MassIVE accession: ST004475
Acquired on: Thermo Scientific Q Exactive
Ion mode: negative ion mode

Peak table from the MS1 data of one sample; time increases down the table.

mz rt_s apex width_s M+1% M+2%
127.001 747 1.2e5 154 - -
105.955 747 4.2e4 9 - -
282.958 747 9.6e4 94 - -
97.000 747 5.7e4 8 - -
134.866 747 4.6e4 115 - -
141.071 748 2.0e5 8 - -
83.049 748 4.7e4 11 - -
245.103 748 4.5e4 327 - -
156.999 749 8.5e4 9 - -
140.963 750 1.9e5 4 - -
203.023 750 5.1e4 46 - -
96.939 752 5.7e4 11 - -
220.996 753 3.3e4 43 - -
132.868 754 1.2e5 174 - -
127.997 754 5.3e4 182 - -
203.092 754 3.6e4 191 - -
83.001 755 4.3e4 17 - -
140.964 756 1.9e5 6 - -
83.049 757 4.6e4 11 - -
161.082 757 3.6e4 181 - -
136.863 757 3.4e4 9 - -
260.976 757 8.7e4 297 - -
299.006 757 3.4e4 46 - -
141.071 758 2.1e5 6 - -
97.000 758 5.5e4 6 - -
105.955 758 4.2e4 17 - -
219.087 759 4.4e4 78 - -
141.070 760 1.9e5 5 - -
140.963 762 2.1e5 9 - -
223.020 763 1.6e5 163 - -
177.077 763 4.3e4 185 - -
201.025 764 3.5e5 175 - -
146.966 764 2.9e5 128 - -
141.071 765 2.0e5 7 5 -
155.874 765 4.1e4 110 - -
143.916 765 1.2e5 40 - -
187.061 765 5.2e4 246 - -
156.998 766 9.3e4 15 - -
218.006 766 9.5e4 126 - -
174.992 767 2.0e5 83 - -
